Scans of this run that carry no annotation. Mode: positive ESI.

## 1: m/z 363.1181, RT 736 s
mz_array <- c(90.974, 122.110, 145.982, 158.964, 160.970, 226.754, 226.953, 227.951, 228.959, 249.183, 293.208, 299.084, 360.298, 361.111, 361.142, 361.205, 361.236, 361.368)
intensity_array <- c(591, 656, 578, 7749, 758, 591, 10000, 1285, 797, 578, 912, 578, 578, 591, 2443, 681, 823, 540)

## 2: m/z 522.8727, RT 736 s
mz_array <- c(216.921, 254.112, 254.280, 256.265, 268.300, 270.318, 284.284, 357.088, 385.189, 437.200, 455.318, 466.525, 480.512, 481.516, 519.564, 520.334, 520.573, 520.863)
intensity_array <- c(1811, 2634, 1853, 1975, 1894, 1811, 2017, 1853, 2058, 3046, 2346, 2141, 10000, 4281, 2717, 2758, 3993, 2263)

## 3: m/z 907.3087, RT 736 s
mz_array <- c(226.951, 227.951, 311.290, 337.156, 430.909, 461.194, 494.566, 498.903, 517.233, 566.891, 577.245, 578.231, 634.874, 770.856, 773.566, 903.572, 904.561, 904.745)
intensity_array <- c(10000, 1780, 1450, 1362, 1538, 1340, 2549, 2703, 1604, 1274, 1692, 1714, 3010, 2593, 1648, 3318, 1912, 1538)

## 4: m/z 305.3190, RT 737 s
mz_array <- c(132.985, 150.129, 186.817, 218.914, 232.971, 246.864, 263.219, 303.095, 303.119, 303.142, 303.183)
intensity_array <- c(5216, 4347, 4021, 4239, 4021, 4347, 3913, 3695, 10000, 7390, 8479)

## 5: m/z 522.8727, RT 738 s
mz_array <- c(102.090, 109.087, 263.260, 270.315, 273.178, 284.302, 298.346, 436.486, 437.172, 455.316, 456.278, 480.514, 481.509, 519.829, 520.324, 520.579, 521.304, 521.368)
intensity_array <- c(3681, 4322, 4162, 6885, 4162, 4001, 6001, 3921, 4162, 4640, 3921, 10000, 8003, 4162, 3921, 3761, 7604, 5442)

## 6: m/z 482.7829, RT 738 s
mz_array <- c(144.998, 209.049, 226.252, 228.234, 252.144, 254.286, 258.279, 259.276, 324.811, 415.281, 441.249, 441.302, 442.304, 465.520, 479.314, 480.243, 480.513, 481.262)
intensity_array <- c(940, 778, 826, 1508, 940, 1978, 1005, 794, 729, 1215, 826, 5283, 1199, 778, 729, 875, 4991, 10000)

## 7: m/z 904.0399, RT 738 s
mz_array <- c(226.950, 362.929, 430.919, 475.216, 498.908, 521.247, 547.243, 548.242, 549.252, 576.225, 577.242, 589.246, 592.244, 593.271, 607.254, 702.854, 770.855, 901.544)
intensity_array <- c(10000, 1538, 2247, 1680, 2815, 1356, 1417, 1377, 2207, 1377, 2793, 1923, 1519, 1863, 2510, 2612, 2612, 1396)

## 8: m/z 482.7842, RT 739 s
mz_array <- c(152.142, 172.070, 226.251, 226.949, 254.285, 255.297, 265.976, 299.346, 336.999, 344.222, 416.288, 441.299, 442.299, 443.303, 479.907, 480.511, 480.565, 481.258)
intensity_array <- c(762, 884, 832, 1092, 1525, 1179, 1109, 762, 866, 1005, 901, 3326, 1179, 780, 1023, 4264, 797, 10000)

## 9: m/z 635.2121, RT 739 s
mz_array <- c(158.964, 189.092, 226.951, 226.997, 227.959, 261.131, 265.961, 283.264, 294.937, 357.205, 362.927, 430.914, 432.920, 464.281, 498.896, 566.891, 633.454, 633.486)
intensity_array <- c(5010, 1196, 10000, 1299, 1134, 1237, 1361, 1484, 2700, 1155, 8682, 6455, 2020, 1113, 1237, 1176, 1505, 1134)

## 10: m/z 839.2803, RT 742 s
mz_array <- c(90.981, 158.960, 173.075, 216.926, 226.952, 294.939, 351.151, 362.928, 430.917, 431.914, 495.554, 524.347, 566.888, 634.875, 702.864, 771.481, 837.575, 837.625)
intensity_array <- c(1099, 1572, 1193, 1591, 10000, 1515, 1136, 1628, 2311, 1118, 1307, 1042, 1837, 1080, 2556, 1761, 2046, 1534)

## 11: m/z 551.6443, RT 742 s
mz_array <- c(130.155, 198.957, 226.954, 232.986, 242.923, 245.061, 268.291, 281.945, 287.150, 298.340, 368.131, 369.094, 465.516, 481.266, 482.278, 487.129, 503.253, 509.371)
intensity_array <- c(6325, 6618, 7504, 7504, 6325, 6767, 6474, 7649, 6618, 10000, 7798, 7355, 8092, 9412, 9123, 6325, 9561, 7206)

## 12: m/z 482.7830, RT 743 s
mz_array <- c(150.126, 163.145, 200.861, 226.947, 240.269, 254.277, 255.292, 256.264, 258.273, 286.311, 309.009, 345.004, 441.299, 442.299, 464.519, 465.523, 480.517, 481.260)
intensity_array <- c(1024, 1130, 1087, 1152, 1407, 1578, 1429, 1215, 1002, 1087, 1087, 1045, 2922, 1279, 2836, 1493, 2089, 10000)

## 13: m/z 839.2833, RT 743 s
mz_array <- c(158.964, 210.023, 226.951, 227.951, 259.920, 294.931, 362.929, 430.916, 464.902, 498.894, 498.923, 566.889, 634.875, 702.867, 703.861, 772.497, 803.628, 837.581)
intensity_array <- c(3306, 944, 10000, 1366, 1163, 944, 1737, 3000, 1046, 1416, 877, 3154, 1332, 2986, 1046, 1063, 877, 2209)

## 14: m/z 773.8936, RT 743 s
mz_array <- c(135.040, 158.964, 166.085, 181.132, 218.081, 226.952, 271.108, 362.929, 372.258, 477.333, 498.896, 509.303, 545.272, 546.270, 566.892, 737.499, 771.486, 771.571)
intensity_array <- c(2341, 1968, 5083, 1703, 1676, 10000, 2022, 2420, 2102, 1836, 3752, 1729, 6038, 2075, 1943, 1968, 6892, 2634)

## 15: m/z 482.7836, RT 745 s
mz_array <- c(162.919, 211.117, 254.284, 255.281, 315.156, 325.366, 342.253, 393.223, 405.860, 411.733, 441.295, 442.303, 464.521, 474.301, 479.789, 480.321, 480.512, 481.259)
intensity_array <- c(720, 971, 2060, 1189, 720, 720, 770, 837, 854, 804, 3198, 1021, 1608, 821, 1172, 1088, 1424, 10000)

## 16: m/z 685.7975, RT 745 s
mz_array <- c(158.970, 175.948, 226.948, 229.148, 248.188, 256.235, 314.952, 336.196, 378.897, 409.254, 447.894, 520.586, 621.470, 664.439, 681.008, 682.576, 683.434, 683.500)
intensity_array <- c(897, 1014, 2358, 858, 877, 897, 994, 1014, 916, 877, 858, 1423, 994, 994, 975, 975, 10000, 1033)

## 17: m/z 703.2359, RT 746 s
mz_array <- c(158.962, 226.950, 263.159, 291.198, 294.937, 362.923, 363.927, 375.291, 430.912, 430.994, 431.916, 498.900, 566.886, 699.577, 699.989, 700.754, 701.390, 701.531)
intensity_array <- c(3682, 10000, 1896, 1874, 2549, 6558, 1482, 1438, 2986, 1460, 1394, 4902, 3508, 1918, 2026, 1613, 2354, 1460)

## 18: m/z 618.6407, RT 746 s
mz_array <- c(158.965, 315.059, 317.050, 333.066, 334.068, 335.063, 336.070, 365.245, 521.227, 522.228, 523.222, 524.229, 562.256, 564.249, 577.287, 578.287, 579.284, 615.436)
intensity_array <- c(1383, 6523, 1458, 9590, 2000, 4580, 1533, 1700, 10000, 2242, 4263, 3533, 1215, 1365, 7720, 2467, 5571, 1345)

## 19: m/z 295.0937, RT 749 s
mz_array <- c(100.931, 142.128, 158.963, 159.966, 160.134, 160.965, 205.158, 226.951, 228.954, 252.871, 293.208, 293.247)
intensity_array <- c(433, 478, 8213, 803, 2507, 712, 406, 10000, 478, 424, 1109, 2849)

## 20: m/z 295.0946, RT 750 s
mz_array <- c(90.979, 113.078, 114.124, 142.120, 156.944, 158.963, 160.131, 161.136, 171.089, 180.965, 184.893, 222.137, 226.949, 248.975, 279.144, 293.167, 293.211, 293.243)
intensity_array <- c(966, 461, 483, 528, 450, 10000, 2573, 966, 438, 506, 595, 640, 5820, 450, 461, 584, 685, 2303)

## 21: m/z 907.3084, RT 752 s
mz_array <- c(130.065, 159.048, 227.071, 277.948, 295.095, 363.122, 431.145, 494.833, 499.172, 567.191, 635.216, 637.220, 703.242, 705.248, 771.263, 839.287, 904.051, 905.040)
intensity_array <- c(688, 1020, 10000, 652, 1340, 2408, 1791, 961, 2183, 1008, 2195, 1056, 2764, 700, 2313, 795, 1163, 1032)

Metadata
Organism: Cyanobacteria
MS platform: maXis
Preparation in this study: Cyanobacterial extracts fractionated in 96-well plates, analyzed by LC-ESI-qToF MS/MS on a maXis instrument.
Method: LC-ESI-qToF MS/MS, maXis
Data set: Cyanobacteria
MassIVE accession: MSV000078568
